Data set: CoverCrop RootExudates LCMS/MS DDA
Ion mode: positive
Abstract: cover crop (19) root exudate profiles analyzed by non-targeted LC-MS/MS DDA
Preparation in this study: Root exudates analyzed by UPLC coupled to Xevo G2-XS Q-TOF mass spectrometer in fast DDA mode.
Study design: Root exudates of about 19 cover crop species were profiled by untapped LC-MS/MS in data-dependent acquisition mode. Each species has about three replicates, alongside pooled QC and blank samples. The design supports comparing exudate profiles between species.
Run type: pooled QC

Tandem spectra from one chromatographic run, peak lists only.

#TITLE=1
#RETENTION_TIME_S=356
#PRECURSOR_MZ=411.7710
m/z,abundance
114.0907,100
114.0984,45
138.1385,40
209.1650,36
121.1034,30
333.2676,23
268.7154,20
369.2931,16
207.0675,15
265.2259,14
228.1593,14
155.1329,13
151.0789,12
341.2369,12
100.1164,12
196.1686,12
166.1222,11
259.2220,11
162.1186,10
213.1639,10
314.1135,10
396.3089,10
//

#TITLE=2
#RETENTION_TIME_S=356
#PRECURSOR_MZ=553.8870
m/z,abundance
114.0974,100
397.3095,56
461.8749,51
381.2953,48
454.3331,47
341.2391,45
518.8959,41
481.8624,36
159.0880,36
310.9161,34
424.3150,32
435.3242,31
462.3625,31
268.2153,29
481.8876,29
268.2056,29
322.2451,27
283.7190,26
381.3109,25
482.3765,23
166.1282,23
507.7267,23
//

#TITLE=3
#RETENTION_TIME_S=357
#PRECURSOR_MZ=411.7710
m/z,abundance
114.0910,100
210.1505,36
100.1147,36
212.1802,31
253.7166,28
196.1746,24
114.0995,21
238.2000,20
326.2828,19
323.2456,17
322.2544,17
148.1190,15
371.1889,15
287.1862,14
173.1122,14
134.0686,13
123.0840,12
393.2461,12
236.1199,11
166.1224,10
213.1949,10
302.7462,10
//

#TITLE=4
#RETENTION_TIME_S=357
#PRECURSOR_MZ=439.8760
m/z,abundance
114.0974,100
220.1852,60
114.0871,57
210.1459,56
268.2124,45
149.0242,38
98.1002,36
223.1520,32
254.2095,31
178.1231,28
282.2548,27
363.0845,25
259.2103,23
340.2591,23
279.2094,22
128.0725,22
340.1219,21
219.1717,20
227.1709,20
362.2238,20
140.1324,19
207.0680,19
//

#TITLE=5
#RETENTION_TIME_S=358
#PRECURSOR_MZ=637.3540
m/z,abundance
144.0752,100
464.6708,77
538.3990,64
351.7878,60
619.3336,53
382.1943,50
620.9443,50
629.2789,44
245.2155,41
605.0368,38
615.4338,38
227.1046,37
510.4112,36
539.1586,35
183.1505,30
480.2491,29
512.6566,29
608.4526,29
283.1171,29
518.3146,29
366.0767,28
616.9515,27
//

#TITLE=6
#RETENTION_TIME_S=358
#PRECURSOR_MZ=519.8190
m/z,abundance
402.1432,100
210.1582,52
103.0805,45
288.1136,45
324.0005,44
276.7446,37
392.1978,36
228.1557,35
265.1719,35
266.1783,35
115.0863,33
394.2037,33
242.1369,32
476.2691,30
414.1238,28
403.1277,27
59.0562,27
394.0321,26
277.0872,25
450.6949,25
478.1954,25
100.1041,24
//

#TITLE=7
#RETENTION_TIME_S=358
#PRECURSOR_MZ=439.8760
m/z,abundance
114.0931,100
439.8814,74
220.1832,42
268.2117,36
114.1004,34
172.1337,27
254.2146,25
276.7287,25
155.1319,24
341.2661,23
196.1711,21
210.1591,21
212.1857,21
100.1145,21
220.1954,20
326.2959,19
368.2311,17
86.0646,16
323.2369,16
223.1503,16
226.1842,16
283.2274,16
//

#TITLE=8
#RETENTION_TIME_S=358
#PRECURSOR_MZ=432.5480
m/z,abundance
254.2148,100
255.2211,20
297.7650,17
254.2006,16
114.0895,15
373.1834,12
403.2230,8
137.0634,8
416.1746,7
155.0251,7
262.0221,6
312.9482,6
344.2684,6
96.0794,6
272.0942,6
261.1768,5
309.0455,5
210.1426,5
404.2421,5
172.1470,5
372.2563,5
138.1294,5
//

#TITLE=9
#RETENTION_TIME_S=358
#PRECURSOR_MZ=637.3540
m/z,abundance
637.3601,100
413.3541,43
617.6414,40
615.4651,34
271.0547,30
497.8648,29
595.3279,29
227.1119,28
610.9651,28
570.2742,26
492.2600,25
133.0898,24
184.0728,21
540.2958,20
594.9156,20
448.1223,20
417.0009,19
603.1520,19
117.0983,18
523.1984,18
611.1326,18
625.4102,17
//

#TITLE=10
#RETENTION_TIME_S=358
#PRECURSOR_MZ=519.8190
m/z,abundance
114.0912,100
503.3325,91
455.8183,55
112.1183,51
433.2335,47
240.1099,41
172.0961,40
379.3112,40
455.8394,35
291.0807,34
486.2628,34
331.7606,32
472.3717,29
512.3122,29
421.2338,27
482.9147,27
268.2136,27
320.0898,26
266.2140,26
209.1734,25
276.7319,25
425.0070,25
//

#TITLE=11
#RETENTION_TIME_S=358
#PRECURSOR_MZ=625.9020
m/z,abundance
391.2002,100
527.1254,72
184.0771,52
360.1835,49
622.3701,49
373.2067,45
541.1051,39
532.8774,36
537.4175,34
198.1501,32
576.9393,31
498.8360,30
319.3050,30
562.4490,30
356.2706,26
467.2382,26
578.9935,25
618.9359,24
360.2482,24
326.2874,23
200.0888,21
485.0028,20
//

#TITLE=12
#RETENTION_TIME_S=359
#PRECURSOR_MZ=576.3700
m/z,abundance
544.0068,100
510.3559,99
285.1708,80
390.1697,79
465.2790,71
389.2522,63
292.2376,62
112.1131,59
477.0357,54
504.2032,54
435.1603,50
573.9807,50
427.3698,47
518.8814,47
431.2213,45
249.2171,43
375.7659,43
393.9425,43
433.1671,42
519.2955,42
558.2404,39
224.0236,38
//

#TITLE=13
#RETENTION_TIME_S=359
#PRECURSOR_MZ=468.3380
m/z,abundance
114.0928,100
331.1770,92
468.3319,57
209.1622,43
430.8470,31
416.7981,30
394.3075,29
326.2837,28
268.2136,26
435.3491,25
155.1327,23
210.1574,21
397.3019,21
140.0731,21
451.2526,21
135.0803,20
195.1494,20
268.7184,20
322.2497,19
428.1938,18
100.1154,16
139.0915,15
//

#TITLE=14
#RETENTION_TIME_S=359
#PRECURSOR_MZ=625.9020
m/z,abundance
616.8771,100
184.0671,96
184.0767,93
596.2986,81
225.0683,80
302.1284,76
548.5172,75
618.3048,73
304.7597,71
287.1306,68
428.1714,64
532.1057,61
262.1551,58
497.1012,56
273.7039,54
325.1092,53
254.2124,51
330.2380,51
432.3285,51
492.2111,51
504.8571,51
268.0900,49
//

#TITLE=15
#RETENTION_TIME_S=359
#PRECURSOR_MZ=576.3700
m/z,abundance
512.3642,100
336.2608,58
265.1058,33
340.7627,31
387.7860,31
463.2822,29
279.2120,28
490.9248,27
545.2549,27
331.1504,26
475.0490,26
454.1914,25
228.1536,23
558.4469,23
448.3479,22
419.2432,21
438.2412,20
519.0880,20
446.8618,20
521.9715,20
126.0907,19
275.1290,19
//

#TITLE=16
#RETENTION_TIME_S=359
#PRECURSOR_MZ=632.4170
m/z,abundance
582.4268,100
247.1986,88
154.1015,86
542.2114,82
480.8184,77
359.0254,71
489.1754,71
352.2206,70
462.3368,70
627.4815,68
486.2654,63
531.2975,62
604.2385,61
623.4681,59
425.7689,58
460.6796,56
610.3101,55
625.4528,53
//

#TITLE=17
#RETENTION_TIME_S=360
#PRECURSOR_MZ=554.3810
m/z,abundance
114.0908,100
268.2157,47
425.8344,45
324.7540,45
114.0996,41
409.8283,40
482.3800,37
416.3195,33
479.8668,33
472.8475,29
228.1667,29
227.1886,27
444.1517,24
276.7262,24
101.1203,22
337.2203,22
340.7579,21
433.1731,21
367.1780,20
511.3906,19
268.2061,19
383.1601,19
//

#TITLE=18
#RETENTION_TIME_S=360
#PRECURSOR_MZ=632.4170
m/z,abundance
377.2075,100
215.1808,70
560.8909,69
506.8562,63
375.7953,59
595.8156,47
510.3425,41
415.9753,40
584.7932,39
226.0514,38
309.2428,38
453.3555,36
370.2390,35
255.1585,34
371.2214,34
389.1720,33
471.1270,33
540.3109,33
584.8807,33
390.2234,32
577.7695,32
399.2545,31
//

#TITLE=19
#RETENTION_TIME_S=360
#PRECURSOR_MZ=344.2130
m/z,abundance
152.1049,100
152.1159,54
124.1191,49
125.1200,20
244.1488,19
177.1710,16
326.2255,15
124.1082,14
100.1099,11
221.1422,11
326.1433,11
344.2089,11
107.0856,10
161.0980,10
135.0871,10
252.1968,10
223.1131,10
256.1485,10
171.1151,9
261.1719,8
79.0527,8
124.0567,8
//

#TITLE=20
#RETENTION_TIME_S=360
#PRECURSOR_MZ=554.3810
m/z,abundance
482.3827,100
114.0904,94
268.2178,68
228.1593,61
425.3254,47
409.3286,47
114.1026,37
432.3225,36
545.9005,36
416.3256,35
481.8727,33
341.2545,32
284.2115,32
369.2958,30
397.3035,28
482.8621,27
210.1577,26
545.3873,24
305.2427,23
482.3428,23
166.1227,22
245.1907,21
//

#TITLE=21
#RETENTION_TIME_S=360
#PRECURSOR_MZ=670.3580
m/z,abundance
598.9506,100
515.2240,57
534.3686,56
666.4620,50
487.3501,43
//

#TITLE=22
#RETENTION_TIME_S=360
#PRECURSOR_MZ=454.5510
m/z,abundance
114.0932,100
368.0825,49
178.1600,42
231.1416,38
210.1476,37
196.1676,37
303.2369,35
123.0831,34
165.1004,30
322.2497,29
265.2254,28
333.7664,28
166.1195,27
182.1608,27
327.2664,27
282.2230,26
285.1406,24
354.1373,24
107.0944,24
190.1155,23
220.1963,23
311.2409,22
//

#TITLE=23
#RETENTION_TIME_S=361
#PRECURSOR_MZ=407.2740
m/z,abundance
114.0945,100
229.0754,91
114.0887,55
155.1300,48
196.1684,45
367.1757,39
251.0957,39
345.2029,39
121.0995,33
110.0666,32
227.1869,29
407.2779,29
389.2397,29
98.1064,28
341.2519,27
100.0774,25
303.1047,24
319.1976,24
225.0885,22
208.1034,21
194.0606,21
326.2715,21
//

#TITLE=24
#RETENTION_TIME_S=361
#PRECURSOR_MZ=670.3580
m/z,abundance
452.5443,100
551.2305,90
615.3412,79
//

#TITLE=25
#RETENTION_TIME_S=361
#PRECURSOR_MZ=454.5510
m/z,abundance
114.0931,100
220.1724,65
209.1664,45
157.1083,42
113.0611,37
366.9456,35
284.2303,31
341.2445,31
98.1039,29
309.2210,29
112.1120,28
223.1451,28
266.2130,27
337.0990,26
112.0771,25
369.0903,23
409.2210,22
140.0826,20
381.7044,20
208.1310,19
293.0960,19
295.2014,19
//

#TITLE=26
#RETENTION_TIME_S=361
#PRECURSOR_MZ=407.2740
m/z,abundance
114.0946,100
220.1850,56
209.1641,53
114.0872,52
268.2134,37
351.1864,37
247.9459,34
210.1496,32
109.0680,31
230.0756,31
367.1731,29
148.1253,29
285.1318,28
137.0955,28
349.1330,28
153.0596,27
229.0738,27
309.2483,27
196.1729,26
228.1594,25
279.0953,24
138.1330,22
//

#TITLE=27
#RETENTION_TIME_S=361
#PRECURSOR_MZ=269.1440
m/z,abundance
123.1181,100
101.0620,59
145.0981,40
81.0649,31
83.0480,29
133.1013,24
107.0806,23
107.0905,21
161.0780,21
191.1407,15
199.2210,15
108.0908,15
93.0704,13
95.0820,13
119.0811,13
105.0749,13
135.0802,13
107.0520,12
145.0632,12
111.0838,10
147.1158,10
175.1244,10
//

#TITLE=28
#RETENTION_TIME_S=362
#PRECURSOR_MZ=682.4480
m/z,abundance
337.2188,100
479.3419,81
308.2005,64
535.2894,60
588.4630,59
622.3117,59
360.9888,58
208.0493,56
495.6926,52
358.2802,51
591.1387,48
668.6900,47
525.8474,45
623.3685,45
466.3449,42
351.1512,41
445.3161,41
504.2100,41
139.0814,40
365.1881,40
509.2791,40
652.8093,40
//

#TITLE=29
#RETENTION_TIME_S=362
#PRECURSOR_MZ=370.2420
m/z,abundance
114.0926,100
79.0586,16
155.1339,13
135.0775,11
93.0805,10
132.1032,9
182.1517,8
343.3022,8
157.8288,8
121.0972,8
100.1127,7
214.2117,7
283.1392,7
96.0825,7
135.1259,7
159.0779,7
126.1023,6
322.2438,6
196.1718,6
81.0728,6
117.1443,6
139.1105,6
//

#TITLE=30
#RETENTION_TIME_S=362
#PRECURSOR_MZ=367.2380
m/z,abundance
208.1155,100
350.2080,92
282.1324,87
321.1801,71
206.2047,58
308.1671,54
307.1880,53
367.2432,49
266.1650,47
109.0620,46
207.0982,46
149.0338,44
59.0500,42
283.1565,42
302.0520,42
137.0396,41
215.1421,40
230.1356,40
123.0814,39
309.1299,35
285.1733,34
309.9246,34
//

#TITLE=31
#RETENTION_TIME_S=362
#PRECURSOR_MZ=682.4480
m/z,abundance
673.9944,100
459.0505,79
387.0778,69
599.0651,60
622.3915,57
535.2620,56
502.1174,55
582.4182,55
595.4127,49
645.8407,49
609.9349,48
668.7792,43
285.2330,39
184.1367,35
666.0074,35
547.3100,34
329.0425,31
462.4093,31
405.2295,30
611.9220,30
169.0892,29
354.0868,29
//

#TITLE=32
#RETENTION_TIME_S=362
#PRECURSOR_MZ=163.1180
m/z,abundance
79.0556,100
91.0551,71
77.0385,56
93.0727,52
95.0895,27
105.0366,26
105.0736,22
107.0860,19
77.0438,18
121.0751,15
163.1153,14
121.1056,12
93.0671,12
67.0586,12
121.0986,12
119.0799,11
92.0665,10
109.9567,8
136.1198,8
92.0593,6
121.0854,6
69.0691,6
//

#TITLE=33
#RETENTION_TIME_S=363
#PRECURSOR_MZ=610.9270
m/z,abundance
601.9480,100
341.2426,99
114.0902,91
529.4025,90
342.2549,86
453.3561,81
473.3796,72
481.8723,67
279.6884,67
562.0712,66
210.1449,64
565.2604,60
275.2127,59
416.8350,57
374.2301,56
397.3092,55
488.8781,54
473.8583,53
457.3691,52
396.3623,51
602.4390,51
341.2561,51
//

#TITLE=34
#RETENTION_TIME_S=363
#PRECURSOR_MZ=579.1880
m/z,abundance
149.0250,100
281.1049,21
193.0561,17
491.2683,12
473.1552,10
237.0832,7
222.1230,7
520.2602,7
193.0423,7
366.2657,6
291.1680,6
549.9295,6
579.1807,5
342.7616,5
497.2824,5
535.3956,5
89.0633,5
175.0340,5
177.1147,5
527.8146,5
559.2369,4
263.1005,4
//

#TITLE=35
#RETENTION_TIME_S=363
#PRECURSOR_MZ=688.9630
m/z,abundance
144.0751,100
144.0835,82
133.0859,81
382.9657,42
210.1202,39
639.4512,37
166.0893,34
177.1109,34
516.2693,33
503.2682,33
567.2730,29
546.7662,28
632.7318,28
644.1707,27
151.0692,26
188.1049,26
656.4933,26
425.2467,25
577.7508,25
492.5806,24
232.1408,23
315.2248,23
//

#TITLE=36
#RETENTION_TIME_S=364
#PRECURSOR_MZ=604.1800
m/z,abundance
115.0970,100
477.0853,94
481.8694,79
594.9610,74
279.2039,71
522.2727,67
587.2188,65
560.7972,64
383.3224,62
262.1411,58
430.3605,58
595.9365,56
133.0813,55
277.1587,55
453.8277,55
494.7657,55
552.4267,55
326.2486,52
510.3880,52
397.3121,50
449.9458,50
381.1659,49
//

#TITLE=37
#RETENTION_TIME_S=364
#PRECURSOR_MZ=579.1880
m/z,abundance
149.0213,100
149.0285,92
281.1031,52
133.0891,40
193.0483,36
89.0589,27
150.0311,21
433.3244,19
473.1458,15
281.1176,15
513.3729,13
224.9253,13
367.0592,11
549.4177,10
433.7931,9
236.8982,9
473.1695,9
374.2786,9
446.2716,9
478.8480,9
497.0205,9
529.3809,9
//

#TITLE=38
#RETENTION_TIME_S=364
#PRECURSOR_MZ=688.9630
m/z,abundance
166.0933,100
188.1007,90
133.0863,49
89.0597,43
144.0832,41
166.0840,41
89.0654,38
189.0606,35
643.1609,28
188.1147,27
144.0737,27
406.6764,25
172.0817,24
210.1175,24
610.1945,24
133.0801,23
178.1215,23
681.3995,21
219.1235,21
373.2110,20
684.7766,20
636.9279,19
//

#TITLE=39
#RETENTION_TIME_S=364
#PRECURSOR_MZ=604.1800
m/z,abundance
560.4535,100
494.8773,86
444.8177,84
473.3645,76
339.6569,60
425.3256,59
341.1539,48
473.3393,47
505.2876,44
349.1283,42
559.9179,40
367.2975,38
378.3248,38
482.3476,37
561.8408,37
563.0346,37
586.9354,37
356.0852,33
531.8710,33
294.7380,32
574.3651,32
594.3535,32
//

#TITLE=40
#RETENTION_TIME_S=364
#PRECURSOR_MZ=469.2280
m/z,abundance
338.2351,100
410.2563,95
114.0919,94
261.1404,72
340.2673,71
452.2430,64
266.2424,64
114.0988,62
156.1376,62
301.2099,57
324.7005,57
460.2666,56
253.2007,54
112.1128,52
229.1606,52
282.2341,51
296.7420,49
298.2549,49
229.1522,49
253.1110,48
379.3283,47
297.2567,46
//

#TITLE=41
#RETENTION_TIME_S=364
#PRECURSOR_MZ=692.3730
m/z,abundance
680.4513,100
686.8131,61
397.3086,55
403.7765,47
643.8416,47
670.8900,46
611.3954,45
310.2488,44
558.2917,44
//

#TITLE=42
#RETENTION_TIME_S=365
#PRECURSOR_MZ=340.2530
m/z,abundance
222.1851,100
240.2014,23
240.1903,16
258.2045,11
95.0875,10
223.1841,6
217.1428,6
259.2138,6
174.0274,5
300.1689,5
304.2045,5
111.0842,4
223.1935,4
177.1640,4
235.0772,4
323.1978,4
122.0684,4
241.2061,4
135.0789,3
67.0562,3
107.0913,3
149.1357,3
//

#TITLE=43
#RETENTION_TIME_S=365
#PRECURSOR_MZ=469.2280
m/z,abundance
114.0934,100
155.1386,92
217.0991,65
380.3176,62
229.1638,59
368.2993,56
307.2114,53
455.9193,51
430.1431,45
147.0799,39
100.0780,38
241.1941,38
211.1106,37
227.1718,34
239.0968,34
283.2285,34
367.0092,34
290.2537,33
451.2068,33
100.1142,32
232.1784,31
371.2588,31
//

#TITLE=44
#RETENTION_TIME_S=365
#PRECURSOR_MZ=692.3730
m/z,abundance
669.7103,100
382.6676,86
624.0251,76
676.4076,71
668.4629,61
396.1535,54
481.7306,51
528.4152,50
561.9002,50
598.9484,50
157.0520,47
670.3781,47
585.8960,46
313.1061,43
465.2711,43
330.1121,42
626.1234,42
98.0974,40
320.1615,40
446.0957,40
651.8328,40
329.0322,39
//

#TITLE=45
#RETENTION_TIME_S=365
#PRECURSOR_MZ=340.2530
m/z,abundance
222.1854,100
240.2012,22
223.1922,16
258.2061,12
240.1907,8
254.1668,7
111.0888,7
241.2005,5
300.1709,5
176.1421,5
210.1809,5
223.1697,5
95.0843,4
195.1926,4
105.0696,3
121.0966,3
133.1033,3
157.1037,3
260.1185,3
163.1526,3
239.0863,3
322.2762,3
//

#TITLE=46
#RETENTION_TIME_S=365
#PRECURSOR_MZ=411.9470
m/z,abundance
114.0923,100
114.0984,38
155.1326,30
213.1961,21
182.1496,19
145.0511,17
326.2780,16
302.2428,16
112.1131,14
115.0926,14
111.0474,14
268.2137,14
323.2514,13
279.2374,13
209.1689,12
212.1674,12
100.1097,12
214.1977,11
276.7146,11
328.2796,10
194.1579,10
266.2241,10
//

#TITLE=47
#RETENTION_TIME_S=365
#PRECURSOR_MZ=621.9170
m/z,abundance
549.4056,100
612.9358,44
492.8600,42
493.3685,39
464.8263,38
549.3828,37
549.9105,35
547.3903,32
550.3959,32
613.4167,29
210.1560,27
245.1677,24
556.3945,23
492.8433,22
557.8985,19
549.2656,17
556.3758,16
436.3096,16
526.3831,15
493.8882,13
401.8177,13
557.9294,13
//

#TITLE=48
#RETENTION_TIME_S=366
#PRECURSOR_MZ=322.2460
m/z,abundance
125.1083,100
116.1072,52
279.1670,27
114.0582,25
81.0747,21
241.1845,20
149.0257,18
178.1001,18
207.1826,16
235.1489,16
126.1122,16
195.0993,16
264.0618,15
308.1302,15
243.1985,13
263.1633,13
162.1238,12
205.1233,12
126.0933,12
241.2007,11
82.0720,11
188.1184,11
//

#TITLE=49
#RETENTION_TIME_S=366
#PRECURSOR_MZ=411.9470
m/z,abundance
114.0923,100
314.2945,46
155.1283,29
326.2896,26
213.1975,26
196.1686,25
148.1214,21
222.2015,20
224.1294,19
79.0561,18
100.1099,18
276.7242,17
184.1674,14
308.2358,14
340.2613,13
277.2396,13
209.1705,13
241.1922,13
281.1181,13
327.1628,13
212.1759,13
371.1532,13
//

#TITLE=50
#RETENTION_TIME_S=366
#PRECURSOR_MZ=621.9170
m/z,abundance
549.3904,100
556.4052,53
612.9337,48
613.4374,46
549.9219,42
501.8814,41
436.3116,41
549.8984,37
493.3560,33
492.8587,32
114.0989,26
213.1996,26
621.9081,25
114.0918,25
550.3901,23
175.1154,23
556.8798,23
493.8567,21
613.7471,21
549.4149,21
341.2371,21
502.7581,21
//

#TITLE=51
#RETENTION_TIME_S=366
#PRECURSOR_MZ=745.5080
m/z,abundance
727.8330,100
723.0033,67
722.8994,64
698.0246,63
527.2952,53
440.6678,51
521.2515,47
709.6626,43
688.4713,42
305.0960,41
315.1803,38
389.1091,38
649.7345,38
129.1002,37
638.7830,36
568.2765,35
387.2187,33
704.4573,33
678.3873,32
462.1940,31
584.1389,31
669.1000,28
//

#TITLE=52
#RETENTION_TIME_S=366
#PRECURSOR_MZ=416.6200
m/z,abundance
114.0931,100
321.0541,37
335.2459,36
114.0977,34
100.1104,30
316.2321,30
334.2303,29
271.2145,28
138.1365,27
192.0341,26
201.1716,25
345.1883,25
220.1854,24
362.6711,24
398.3124,24
209.1614,24
185.1311,23
205.1290,22
375.1451,22
399.3093,22
338.1452,20
208.1302,20
//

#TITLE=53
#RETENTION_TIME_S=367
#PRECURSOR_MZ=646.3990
m/z,abundance
215.1275,100
259.1640,30
611.3643,28
259.1503,24
391.2412,22
480.9828,22
303.1809,20
579.5214,18
466.2056,18
135.0883,16
612.3702,14
511.8770,13
636.9711,12
611.8382,12
260.1681,11
266.1801,10
114.0925,10
347.2111,10
398.1639,10
381.0704,10
354.1085,9
442.9596,9
//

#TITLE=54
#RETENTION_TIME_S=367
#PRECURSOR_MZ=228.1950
m/z,abundance
171.1041,100
88.0747,34
185.1209,34
100.9524,26
70.0722,24
155.0913,17
184.1189,16
113.0549,15
88.0784,13
72.9411,11
159.1269,11
102.0958,10
105.0387,10
195.1147,10
108.0386,9
184.0881,9
157.0682,9
165.0993,9
209.0496,9
96.9558,8
209.0886,8
77.0362,8
//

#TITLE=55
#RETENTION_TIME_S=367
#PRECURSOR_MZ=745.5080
m/z,abundance
745.5143,100
466.8129,4
450.3272,3
657.8094,2
701.3474,2
207.0685,2
489.3272,1
699.2845,1
695.8732,1
724.4538,1
711.2510,1
735.1306,1
623.4340,1
736.5175,1
345.1376,1
380.1840,1
675.2193,1
709.3712,1
535.2653,1
587.6186,1
672.2236,1
281.0710,1
//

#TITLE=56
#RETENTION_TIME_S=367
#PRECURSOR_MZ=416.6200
m/z,abundance
114.0889,100
326.2878,73
264.0943,51
159.1204,49
361.3081,47
114.0940,45
245.2010,42
196.1809,41
285.2404,40
131.0946,38
334.2435,34
174.1451,32
112.1126,32
98.0884,31
201.1586,30
189.1280,29
221.1508,28
263.0519,28
378.3174,28
159.1528,27
288.0135,27
93.0758,26
//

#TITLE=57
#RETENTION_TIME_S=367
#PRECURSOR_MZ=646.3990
m/z,abundance
215.1274,100
541.9321,31
612.7966,31
346.2103,31
486.1669,30
284.2507,29
638.4910,22
215.1513,20
557.4126,19
133.0854,18
637.9772,18
98.0992,18
303.1809,16
637.4916,16
613.3865,16
481.3803,15
397.2931,13
459.2313,13
144.0914,13
168.0774,13
295.1302,13
496.8286,12
//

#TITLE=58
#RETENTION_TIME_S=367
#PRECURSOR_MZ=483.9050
m/z,abundance
283.2444,100
266.2215,96
284.2235,93
266.2054,84
284.2420,35
448.3622,32
361.8187,29
265.2239,23
423.2344,21
110.0611,19
114.1022,18
358.9807,17
421.2316,17
166.1328,17
135.0497,16
300.2803,14
125.0822,14
301.2533,14
166.1184,14
367.1818,14
383.8080,13
467.3395,13
//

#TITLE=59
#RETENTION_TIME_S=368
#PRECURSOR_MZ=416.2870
m/z,abundance
334.2459,100
114.0911,79
268.2110,72
196.1694,65
113.1060,48
150.0603,47
271.2077,47
149.0241,45
129.1072,44
298.1910,43
207.8452,42
159.1291,41
160.1206,40
334.8421,39
279.2127,35
209.1741,34
375.1582,32
202.1658,30
177.1036,29
245.1181,28
300.1351,28
83.0827,25
//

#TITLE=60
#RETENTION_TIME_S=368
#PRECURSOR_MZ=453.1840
m/z,abundance
209.0768,100
436.3163,66
155.1307,61
279.2148,56
312.1918,56
361.3130,54
119.0354,49
114.0884,48
213.2008,45
265.1059,45
268.2170,42
329.2960,40
337.2011,40
100.1163,39
412.1763,36
196.1708,35
233.1216,35
255.2055,34
426.1383,34
277.1559,34
281.1703,33
210.1500,32
//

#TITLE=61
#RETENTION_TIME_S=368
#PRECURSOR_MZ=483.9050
m/z,abundance
266.2140,100
283.2371,52
284.2182,36
284.2325,22
100.1130,16
267.2139,14
265.2425,13
166.1277,13
282.2628,12
449.3646,12
466.3717,12
265.2253,11
284.2443,10
466.3521,9
300.2743,8
137.0233,8
301.2611,7
467.3506,7
467.3019,7
300.2631,7
449.3498,6
230.1477,5
//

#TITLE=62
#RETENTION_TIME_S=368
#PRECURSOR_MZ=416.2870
m/z,abundance
241.2066,100
352.1454,66
213.1971,52
182.1611,49
181.1333,43
201.1622,42
114.0961,38
221.0524,38
115.0992,34
135.0864,33
370.1657,33
166.1288,32
356.0943,31
266.2177,28
294.1482,28
334.2380,27
194.0872,26
330.8940,26
337.2298,26
139.1153,25
138.1281,25
227.1664,25
//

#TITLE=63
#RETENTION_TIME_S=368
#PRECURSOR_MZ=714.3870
m/z,abundance
703.1094,100
614.1815,76
575.7346,47
580.2951,43
631.7425,40
207.0665,38
615.2667,37
544.8655,35
478.7818,34
696.3449,34
512.5264,33
624.3410,33
325.1609,31
466.1383,31
528.8683,30
527.2605,29
490.9154,28
501.3504,28
553.3901,28
594.4147,28
603.9340,28
666.5026,28
//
